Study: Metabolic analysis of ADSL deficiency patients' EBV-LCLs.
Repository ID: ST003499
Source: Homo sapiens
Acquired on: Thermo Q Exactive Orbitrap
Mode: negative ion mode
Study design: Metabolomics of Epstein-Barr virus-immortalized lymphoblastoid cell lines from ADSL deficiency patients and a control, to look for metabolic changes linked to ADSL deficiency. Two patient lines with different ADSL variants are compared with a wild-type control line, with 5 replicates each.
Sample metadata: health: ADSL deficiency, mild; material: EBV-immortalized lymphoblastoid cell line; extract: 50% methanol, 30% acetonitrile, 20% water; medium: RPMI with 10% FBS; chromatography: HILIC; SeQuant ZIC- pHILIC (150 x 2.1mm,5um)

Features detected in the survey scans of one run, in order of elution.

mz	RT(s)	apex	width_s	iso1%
401.370	1086	5.4e5	9	-
389.878	1086	4.5e5	14	-
100.989	1086	4.3e5	18	-
568.833	1086	3.4e5	11	-
344.877	1086	3.3e5	9	-
227.948	1086	2.9e5	13	-
654.788	1086	2.1e5	10	-
399.884	1086	2.1e5	11	-
99.006	1086	1.8e5	13	-
199.955	1086	1.3e5	9	-
696.779	1086	1.2e5	6	-
524.869	1086	7.6e4	8	-
191.950	1086	7.5e4	18	-
758.754	1086	7.3e4	11	-
138.999	1086	6.9e4	18	-
564.792	1086	6.5e4	11	-
82.973	1086	6.4e4	22	-
136.981	1086	6.1e4	9	-
707.770	1086	6.0e4	15	-
465.856	1086	5.2e4	10	-
204.971	1088	5.7e5	14	-
590.816	1088	4.7e5	11	-
277.925	1088	4.5e5	14	-
293.920	1088	4.3e5	14	-
402.884	1088	4.1e5	13	-
182.989	1088	3.5e5	19	-
147.963	1088	3.1e5	13	-
468.856	1088	3.0e5	9	-
303.909	1088	2.9e5	11	-
165.973	1088	2.8e5	19	-
359.892	1088	2.6e5	14	-
431.868	1088	2.5e5	9	-
397.861	1088	2.5e5	6	-
376.907	1088	2.3e5	10	-
230.947	1088	2.3e5	16	-
434.844	1088	2.2e5	18	-
311.892	1088	2.1e5	9	-
164.978	1088	2.0e5	8	-
100.976	1088	1.9e5	6	-
579.810	1088	1.9e5	9	-
128.981	1088	1.9e5	15	-
771.744	1088	1.6e5	9	-
473.860	1088	1.5e5	9	-
526.826	1088	1.1e5	8	-
449.861	1088	7.5e4	13	-
71.983	1088	5.8e4	24	-
372.893	1088	5.7e4	13	-
489.855	1088	5.5e4	9	-
304.901	1088	5.4e4	16	-
674.798	1088	5.4e4	15	-
652.790	1089	3.8e5	11	-
253.927	1089	3.5e5	14	-
310.935	1089	3.3e5	11	-
100.996	1089	3.1e5	16	-
82.974	1089	2.0e5	15	-
188.930	1089	1.8e5	19	-
211.953	1089	1.1e5	8	-
288.887	1089	6.2e4	19	-
356.375	1089	6.0e4	6	-
96.985	1089	5.9e4	24	-
81.991	1089	5.1e4	18	-
628.771	1090	6.1e5	10	-
72.970	1090	2.1e5	9	-
246.930	1090	2.1e5	27	-
266.929	1090	1.8e5	21	-
162.971	1090	1.8e5	10	-
166.965	1090	1.7e5	9	-
100.991	1090	1.7e5	11	-
567.801	1090	1.5e5	8	-
115.001	1090	1.2e5	10	-
312.894	1090	1.1e5	10	-
286.917	1090	5.7e4	8	-
100.958	1090	5.1e4	22	-
562.799	1091	5.3e5	9	-
375.869	1091	4.9e5	9	-
620.784	1091	1.2e5	8	-
500.826	1093	5.7e5	9	-
284.899	1093	3.4e5	11	-
456.860	1093	2.8e5	10	-
840.700	1093	2.5e5	10	-
734.736	1093	2.4e5	8	-
180.958	1093	2.0e5	30	-
100.997	1093	1.6e5	6	-
100.002	1093	1.4e5	5	-
85.986	1093	1.2e5	24	-
668.764	1093	1.1e5	8	-
606.789	1093	1.1e5	9	-
378.865	1093	1.0e5	4	-
142.982	1093	9.7e4	18	-
584.807	1093	9.3e4	6	-
386.873	1093	8.8e4	8	-
372.878	1094	5.1e5	10	-
394.861	1094	3.3e5	13	-
100.990	1094	3.0e5	24	-
302.891	1094	1.4e5	11	-
383.856	1094	1.4e5	9	-
478.843	1094	1.3e5	6	-
180.989	1094	9.9e4	14	-
280.882	1094	8.8e4	6	-
328.888	1095	4.0e5	10	-
538.781	1095	3.7e5	8	-
363.860	1095	2.4e5	8	-
516.799	1095	2.4e5	9	-
272.901	1095	2.3e5	13	-
644.745	1095	2.1e5	6	-
424.829	1095	1.8e5	6	-
578.773	1095	1.6e5	6	-
344.853	1095	1.2e5	10	-
222.924	1096	5.8e5	11	-
472.809	1096	3.5e5	6	-
206.929	1096	2.7e5	11	-
434.814	1096	1.6e5	8	-
269.901	1096	1.0e5	9	-
180.952	1096	8.5e4	19	-
187.934	1096	8.2e4	5	-
350.896	1096	7.4e4	8	-
206.047	1096	5.4e4	11	-
328.867	1096	5.4e4	6	-
304.861	1096	5.4e4	9	-
266.914	1098	4.6e5	11	-
244.932	1098	3.5e5	18	-
410.836	1098	2.1e5	8	-
554.754	1098	1.8e5	8	-
278.882	1098	1.8e5	10	-
344.863	1098	1.7e5	9	-
532.773	1098	1.7e5	8	-
368.842	1098	1.6e5	8	-
488.783	1098	1.5e5	8	-
472.834	1098	1.4e5	9	-
240.890	1098	8.9e4	11	-
203.929	1098	8.2e4	8	-
594.748	1098	7.5e4	8	-
494.817	1098	6.9e4	8	-
282.903	1098	5.5e4	8	-
448.790	1099	5.6e5	8	-
388.853	1099	3.7e5	10	-
238.889	1099	3.6e5	23	-
184.947	1099	1.4e5	15	-
548.746	1099	1.2e5	15	-
488.809	1099	1.0e5	9	-
450.788	1099	1.0e5	9	-
288.875	1099	1.0e5	11	-
120.046	1099	5.8e4	13	-
610.747	1099	5.0e4	8	-
382.818	1100	6.1e5	9	-
140.940	1100	3.2e5	18	-
426.809	1100	2.2e5	9	-
166.936	1100	2.1e5	13	-
306.868	1100	1.6e5	11	-
174.918	1100	1.5e5	16	-
570.728	1100	1.4e5	6	-
161.957	1100	1.4e5	14	-
384.816	1100	1.3e5	8	-
360.837	1100	1.1e5	10	-
284.886	1100	1.1e5	11	-
256.863	1100	9.1e4	13	-
216.931	1100	8.3e4	8	-
504.757	1100	8.2e4	8	-
116.946	1100	8.2e4	8	-
112.962	1100	7.2e4	6	-
111.009	1100	6.9e4	9	-
160.942	1100	5.7e4	6	-
196.867	1100	5.6e4	58	-
306.077	1100	5.2e4	9	-
404.826	1101	3.9e5	14	-
464.764	1101	3.0e5	14	-
344.824	1101	2.3e5	14	-
125.899	1101	1.2e5	15	-
466.762	1101	1.0e5	11	-
160.956	1101	7.9e4	14	-
320.835	1101	7.8e4	16	-
586.703	1101	7.0e4	11	-
163.937	1101	6.5e4	11	-
360.827	1101	6.1e4	8	-
321.847	1101	5.6e4	6	-
338.845	1101	5.2e4	11	-
73.029	1103	4.2e5	113	-
398.792	1103	3.0e5	14	-
382.844	1103	2.4e5	13	-
442.783	1103	2.3e5	9	-
74.968	1103	2.1e5	15	-
504.783	1103	1.3e5	11	-
400.790	1103	9.9e4	9	-
158.950	1103	9.9e4	15	-
564.720	1103	9.9e4	14	-
526.764	1103	9.4e4	9	-
242.895	1103	8.6e4	11	-
444.781	1103	7.1e4	10	-
304.849	1103	6.0e4	10	-
174.915	1103	5.8e4	14	-
298.877	1103	5.7e4	13	-
196.932	1103	5.1e4	16	-
322.842	1104	2.6e5	13	-
156.913	1104	2.3e5	13	-
144.954	1104	2.1e5	14	-
196.906	1104	1.5e5	15	-
458.757	1104	1.4e5	9	-
422.799	1104	1.3e5	11	-
222.903	1104	1.1e5	13	-
182.910	1104	1.1e5	13	-
